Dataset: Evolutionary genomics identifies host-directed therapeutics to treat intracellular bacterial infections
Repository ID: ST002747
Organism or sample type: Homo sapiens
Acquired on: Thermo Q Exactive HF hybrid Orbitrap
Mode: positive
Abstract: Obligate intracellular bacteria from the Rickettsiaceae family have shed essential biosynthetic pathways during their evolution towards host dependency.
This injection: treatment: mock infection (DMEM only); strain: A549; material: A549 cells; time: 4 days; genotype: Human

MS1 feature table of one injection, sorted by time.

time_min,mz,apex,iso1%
8.11,466.1642,7.4e5,-
8.11,351.0686,6.5e5,-
8.11,358.1259,5.3e5,-
8.11,716.7369,5.0e5,96
8.11,251.0859,4.6e5,-
8.11,724.3768,4.4e5,57
8.11,496.8153,4.3e5,-
8.11,393.2493,4.1e5,-
8.11,319.0733,3.6e5,-
8.11,91.0520,3.6e5,-
8.11,365.1344,2.9e5,-
8.11,80.0495,2.7e5,-
8.11,248.0670,2.4e5,-
8.11,511.2873,1.2e6,28
8.11,303.1368,3.9e5,-
8.11,357.2129,3.6e5,-
8.12,533.2693,2.0e6,26
8.12,555.2513,6.1e5,32
8.12,192.1381,3.0e5,-
8.12,588.3244,2.9e5,-
8.12,379.2227,2.7e5,56
8.13,198.0873,1.0e6,12
8.13,232.1290,3.0e5,-
8.13,389.2391,8.3e5,15
8.13,164.9299,7.6e5,-
8.13,77.0390,3.9e5,-
8.13,273.0123,3.8e5,-
8.13,750.3741,2.5e5,37
8.14,246.1447,1.9e6,13
8.14,189.1345,1.2e6,-
8.14,209.0895,1.1e6,-
8.14,142.9480,9.9e5,-
8.14,268.1265,7.8e5,-
8.14,361.2443,7.0e5,-
8.14,61.0398,7.0e5,-
8.14,642.3691,4.5e5,73
8.14,284.1603,4.1e5,-
8.14,331.2085,4.1e5,-
8.14,254.1111,3.6e5,-
8.14,653.3602,3.4e5,70
8.14,286.0829,3.4e5,-
8.14,383.2264,3.3e5,-
8.14,291.1424,2.9e5,-
8.14,264.1011,2.5e5,-
8.15,433.7455,8.3e5,46
8.17,327.0796,1.8e6,10
8.17,349.0616,7.6e5,14
8.17,371.0435,3.9e5,-
8.17,281.1130,2.9e5,-
8.18,106.0862,1.0e6,-
8.18,148.0603,6.7e5,-
8.18,350.2099,6.2e5,49
8.18,699.4144,3.2e5,-
8.18,300.0841,3.2e5,-
8.18,370.1542,2.5e5,-
8.18,64.0159,2.2e6,-
8.18,74.0964,9.6e5,-
8.18,292.1758,7.5e5,38
8.18,419.2432,7.0e5,24
8.18,184.0580,5.1e5,-
8.18,314.1707,3.0e5,-
8.18,216.1704,2.5e5,-
8.19,350.2194,1.1e6,21
8.19,129.0657,7.2e5,-
8.19,127.1232,6.8e5,-
8.19,260.1716,6.2e5,10
8.19,207.0822,4.1e5,-
8.20,185.1002,1.1e6,-
8.20,90.9766,6.1e5,-
8.20,226.9512,4.1e5,-
8.20,279.1007,3.5e5,11
8.20,200.1756,1.3e6,13
8.20,566.3101,2.6e5,-
8.21,260.1603,1.8e6,13
8.21,263.0735,4.2e5,-
8.21,140.0429,3.2e5,-
8.22,193.0642,3.6e5,-
8.22,225.1573,2.9e5,-
8.22,237.0900,2.5e5,-
8.23,83.0604,9.0e5,-
8.23,186.1488,5.3e5,-
8.23,357.2242,2.5e5,-
8.24,114.0662,2.1e6,-
8.24,74.0600,1.9e6,-
8.24,189.1233,1.7e6,8
8.24,359.2650,9.9e5,20
8.24,457.2443,5.8e5,35
8.24,134.0972,5.1e5,-
8.24,268.1265,5.1e5,-
8.25,246.1447,1.2e6,15
8.25,197.0896,7.7e5,-
8.25,515.2185,5.4e5,31
8.25,283.9881,3.5e5,-
8.25,331.1974,3.1e5,-
8.25,231.0547,2.9e5,-
8.25,292.1268,2.8e5,-
8.25,175.1076,2.6e6,8
8.25,164.0293,1.9e6,5
8.25,389.2140,1.0e6,20
8.25,579.2957,6.8e5,34
